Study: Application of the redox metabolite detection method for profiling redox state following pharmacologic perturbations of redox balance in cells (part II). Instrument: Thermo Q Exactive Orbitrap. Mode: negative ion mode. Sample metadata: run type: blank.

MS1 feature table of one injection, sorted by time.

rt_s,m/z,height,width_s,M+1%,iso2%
371,93.018,1.9e4,33,-,-
371,229.072,1.7e4,7,-,-
371,251.016,1.4e4,10,-,-
371,303.903,1.4e4,8,-,-
371,368.870,1.3e4,22,-,-
373,456.835,2.5e4,7,-,-
373,125.097,1.9e4,22,-,-
373,291.160,1.8e4,9,-,-
373,213.143,1.7e4,28,-,-
373,286.013,1.7e4,11,-,-
373,251.165,1.6e4,22,-,-
373,188.935,1.5e4,11,-,-
373,123.009,1.4e4,11,-,-
373,141.967,1.4e4,11,-,-
374,370.874,1.4e4,7,-,-
375,131.071,2.6e4,39,-,-
375,189.943,2.2e4,9,-,-
375,127.040,2.0e4,48,-,-
375,260.929,2.0e4,70,-,-
375,79.957,1.9e4,9,-,-
375,299.044,1.4e4,11,-,-
375,194.940,1.4e4,9,-,-
375,238.122,1.3e4,13,-,-
377,132.030,2.1e4,11,-,-
377,174.041,2.1e4,13,-,-
377,227.093,2.0e4,9,-,-
377,140.035,1.7e4,11,-,-
377,376.861,1.6e4,18,-,-
377,240.023,1.3e4,24,-,-
377,403.265,1.3e4,7,-,-
379,134.073,3.0e4,59,-,-
379,173.009,2.3e4,9,-,-
379,105.989,2.0e4,15,-,-
379,101.981,2.0e4,20,-,-
379,112.988,1.9e4,22,-,-
379,225.150,1.7e4,12,-,-
379,133.066,1.7e4,18,-,-
379,307.996,1.6e4,13,-,-
379,242.221,1.5e4,7,-,-
379,127.999,1.4e4,9,-,-
379,505.979,1.4e4,11,-,-
381,109.041,2.5e4,31,-,-
381,229.145,2.1e4,19,-,-
381,347.887,1.7e4,15,-,-
381,127.004,1.5e4,26,-,-
381,295.138,1.5e4,18,-,-
381,230.936,1.5e4,18,-,-
381,199.983,1.5e4,13,-,-
381,313.015,1.4e4,9,-,-
381,149.995,1.4e4,22,-,-
381,344.853,1.4e4,13,-,-
381,228.161,1.3e4,9,-,-
384,120.057,2.1e4,11,-,-
384,250.921,2.0e4,22,-,-
384,207.125,2.0e4,26,-,-
384,303.903,1.8e4,7,-,-
384,112.999,1.5e4,9,-,-
384,83.014,1.5e4,13,-,-
384,74.033,1.3e4,13,-,-
384,501.055,1.3e4,11,-,-
386,304.921,2.2e4,5,-,-
386,172.106,2.1e4,59,-,-
386,173.958,1.9e4,18,-,-
386,142.051,1.8e4,13,-,-
386,423.223,1.7e4,31,-,-
386,173.046,1.6e4,13,-,-
386,78.959,1.5e4,18,-,-
388,235.182,2.3e4,8,-,-
388,280.237,1.9e4,37,-,-
388,167.054,1.8e4,35,-,-
388,246.898,1.8e4,9,-,-
388,264.037,1.8e4,13,-,-
388,309.102,1.7e4,7,-,-
388,141.056,1.7e4,13,-,-
388,168.013,1.7e4,11,-,-
388,499.921,1.6e4,15,-,-
388,466.988,1.5e4,15,-,-
388,314.899,1.3e4,7,-,-
390,140.035,2.3e4,11,-,-
390,198.990,2.2e4,20,-,-
390,221.182,2.0e4,4,-,-
390,464.992,1.9e4,18,-,-
390,113.036,1.8e4,11,-,-
390,183.139,1.6e4,18,-,-
390,254.076,1.4e4,11,-,-
390,231.088,1.4e4,7,-,-
390,313.015,1.4e4,9,-,-
392,229.935,2.4e4,12,-,-
392,267.161,1.6e4,10,-,-
392,146.046,1.4e4,13,-,-
392,313.175,1.4e4,11,-,-
392,152.989,1.3e4,13,-,-
392,299.149,1.3e4,16,-,-
395,207.103,2.3e4,24,-,-
395,188.955,2.1e4,11,-,-
395,164.036,2.1e4,37,-,-
395,133.066,1.9e4,11,-,-
395,313.910,1.8e4,13,-,-
395,298.047,1.7e4,13,-,-
395,300.894,1.7e4,20,-,-
395,490.875,1.6e4,11,-,-
395,226.181,1.3e4,11,-,-
397,187.001,2.3e4,11,-,-
397,140.072,2.0e4,50,-,-
397,130.096,1.6e4,20,-,-
397,309.102,1.3e4,18,-,-
397,278.941,1.3e4,9,-,-
398,245.039,2.0e4,18,-,-
399,444.200,1.6e4,4,-,-
399,356.191,1.5e4,15,-,-
399,464.991,1.5e4,9,-,-
399,165.997,1.5e4,18,-,-
399,207.125,1.4e4,13,-,-
399,79.957,1.4e4,20,-,-
401,125.024,2.2e4,11,-,-
401,101.981,2.1e4,11,-,-
401,93.019,2.1e4,11,-,-
401,137.941,1.9e4,20,-,-
401,123.009,1.9e4,13,-,-
401,158.976,1.8e4,11,-,-
401,252.091,1.7e4,13,-,-
401,125.097,1.6e4,11,-,-
401,275.013,1.6e4,26,-,-
401,227.093,1.6e4,9,-,-
401,215.056,1.6e4,13,-,-
403,189.077,2.3e4,24,-,-
403,96.989,2.2e4,31,-,-
403,191.108,1.8e4,22,-,-
403,293.195,1.7e4,13,-,-
403,386.183,1.7e4,9,-,-
403,381.204,1.7e4,15,-,-
403,168.013,1.5e4,11,-,-
403,368.870,1.4e4,20,-,-
403,242.221,1.4e4,22,-,-
403,365.178,1.3e4,7,-,-
406,80.012,2.7e4,48,-,-
406,163.077,2.3e4,18,-,-
406,120.057,2.1e4,22,-,-
406,166.041,2.0e4,39,-,-
406,213.143,1.9e4,13,-,-
406,209.091,1.9e4,24,-,-
406,313.903,1.9e4,7,-,-
406,88.040,1.9e4,24,-,-
406,313.239,1.4e4,11,-,-
406,403.265,1.3e4,12,-,-
408,234.150,2.6e4,6,-,-
408,223.077,2.3e4,26,-,-
408,194.940,2.2e4,26,-,-
408,121.066,2.0e4,26,-,-
408,126.020,2.0e4,9,-,-
408,117.929,1.9e4,22,-,-
408,226.994,1.8e4,11,-,-
408,254.016,1.8e4,8,-,-
408,546.824,1.5e4,9,-,-
408,311.891,1.3e4,9,-,-
408,347.989,1.3e4,8,-,-
410,412.850,2.1e4,4,-,-
410,100.040,1.9e4,20,-,-
410,298.047,1.8e4,20,-,-
410,126.092,1.5e4,15,-,-
410,314.886,1.4e4,28,-,-
410,226.109,1.4e4,11,-,-
410,336.889,1.3e4,7,-,-
411,254.919,2.2e4,10,-,-
412,116.035,2.3e4,50,-,-
412,188.955,2.2e4,11,-,-
412,221.182,2.0e4,12,-,-
412,136.041,1.9e4,31,-,-
412,93.001,1.9e4,18,-,-
412,107.934,1.9e4,26,-,-
412,545.972,1.8e4,9,-,-
412,96.985,1.7e4,22,-,-
412,185.046,1.7e4,11,-,-
412,247.171,1.5e4,7,-,-
412,92.025,1.4e4,9,-,-
412,252.091,1.3e4,7,-,-
414,173.046,2.7e4,13,-,-
414,303.903,2.5e4,6,-,-
414,153.092,2.4e4,77,-,-
414,192.103,1.9e4,61,-,-
414,227.916,1.9e4,5,-,-
414,172.970,1.5e4,11,-,-
414,308.058,1.5e4,18,-,-
414,79.957,1.4e4,18,-,-
417,215.093,2.2e4,52,-,-
417,96.989,1.9e4,15,-,-
417,82.049,1.8e4,28,-,-
417,112.040,1.7e4,9,-,-
419,265.164,2.8e4,5,-,-
419,176.028,2.2e4,35,-,-
419,96.009,1.8e4,9,-,-
419,250.921,1.8e4,18,-,-
419,348.883,1.7e4,6,-,-
419,490.875,1.6e4,20,-,-
419,354.892,1.5e4,11,-,-
419,410.826,1.4e4,11,-,-
419,292.905,1.4e4,8,-,-
419,130.096,1.4e4,13,-,-
419,212.075,1.3e4,9,-,-
421,194.082,3.0e4,26,-,-
